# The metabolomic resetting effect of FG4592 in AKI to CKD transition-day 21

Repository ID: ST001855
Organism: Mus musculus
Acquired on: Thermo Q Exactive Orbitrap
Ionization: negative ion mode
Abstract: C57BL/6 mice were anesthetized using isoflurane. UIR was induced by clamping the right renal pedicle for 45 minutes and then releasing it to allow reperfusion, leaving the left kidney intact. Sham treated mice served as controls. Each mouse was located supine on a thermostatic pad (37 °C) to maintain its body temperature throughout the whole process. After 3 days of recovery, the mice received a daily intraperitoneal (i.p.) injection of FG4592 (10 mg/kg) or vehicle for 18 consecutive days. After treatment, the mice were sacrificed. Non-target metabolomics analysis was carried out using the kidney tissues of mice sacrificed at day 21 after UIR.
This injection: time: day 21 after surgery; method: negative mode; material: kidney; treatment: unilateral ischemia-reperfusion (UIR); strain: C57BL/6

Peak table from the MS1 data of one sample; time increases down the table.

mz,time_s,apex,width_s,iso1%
286.938,650,4.6e4,4,-
152.045,650,3.4e4,39,-
196.061,650,3.2e4,20,-
473.039,650,3.0e4,6,-
313.114,650,3.0e4,6,-
242.943,650,2.9e4,6,-
162.076,650,2.8e4,7,-
257.176,650,2.7e4,13,-
188.034,650,2.6e4,16,-
400.999,650,2.6e4,4,-
351.218,652,1.2e5,9,-
171.831,652,9.6e4,5,-
208.934,652,9.4e4,23,-
175.024,652,6.4e4,22,-
377.086,652,4.8e4,4,-
383.168,652,4.7e4,4,-
197.807,652,3.8e4,4,-
134.035,652,3.8e4,6,-
309.171,652,3.1e4,7,-
288.953,652,2.9e4,11,-
212.092,652,2.7e4,7,-
212.057,652,2.7e4,10,-
116.034,652,2.6e5,13,-
142.923,652,1.8e5,13,-
248.960,652,5.2e4,25,-
221.085,653,2.0e5,4,17
353.201,653,7.3e4,4,-
180.972,653,5.4e4,36,-
414.214,653,4.0e4,8,-
294.954,653,2.9e4,9,-
104.952,653,2.9e4,26,-
129.018,653,2.4e5,268,-
154.013,654,2.8e4,17,-
135.893,654,4.7e5,3,-
87.007,654,3.9e5,3,-
271.109,654,8.2e4,3,-
94.028,654,3.0e4,20,-
295.104,654,2.7e4,7,-
215.032,655,7.1e4,45,-
168.066,655,4.3e4,21,-
169.086,655,3.2e4,22,-
179.045,655,2.9e4,13,-
129.054,655,2.1e5,163,-
504.211,655,2.8e4,3,-
87.007,656,3.6e5,2,-
125.899,656,5.9e4,4,-
174.076,657,2.8e4,3,-
329.115,658,4.3e4,3,-
335.060,658,3.3e4,4,-
206.154,658,3.0e4,2,-
142.923,658,1.8e5,3,-
136.014,658,2.7e4,18,-
383.211,659,4.2e5,4,21
87.007,659,3.9e5,7,-
213.149,659,6.5e4,12,-
573.235,659,5.2e4,3,-
598.247,659,3.7e4,3,-
316.948,659,3.4e4,15,-
325.202,659,2.8e4,17,-
353.201,659,1.2e5,4,-
416.230,659,4.8e4,8,-
250.018,659,3.3e4,25,-
158.060,659,2.7e4,3,-
134.046,660,6.7e5,14,-
353.234,660,3.9e5,10,25
180.059,660,3.3e4,50,-
167.082,660,2.6e4,4,-
377.234,660,4.4e4,10,-
404.105,660,2.8e4,18,-
166.993,660,2.8e4,9,-
159.055,660,2.6e4,7,-
161.023,660,3.8e4,16,-
150.000,660,3.7e4,4,-
273.135,660,3.0e4,3,-
150.040,660,2.9e4,10,-
241.144,660,2.7e4,7,-
464.193,661,5.4e4,3,-
235.953,661,4.9e4,30,-
125.899,661,4.5e4,7,-
278.140,661,3.1e4,10,-
137.965,661,2.6e4,5,-
209.118,662,5.3e4,8,-
99.044,662,2.7e4,18,-
223.101,662,2.5e5,4,15
255.087,662,2.9e4,10,-
135.893,663,5.6e5,14,-
283.104,663,2.9e4,12,-
145.061,663,2.7e4,15,-
142.923,663,1.9e5,4,-
170.045,663,6.2e4,83,-
162.030,663,3.8e4,12,-
188.092,663,2.6e4,12,-
116.034,664,2.5e5,13,-
194.066,664,2.8e4,7,-
138.026,664,3.1e4,12,-
176.010,665,3.5e4,25,-
123.055,665,2.9e4,4,-
223.046,665,3.1e4,37,-
232.924,665,2.7e4,7,-
87.007,665,3.6e5,6,-
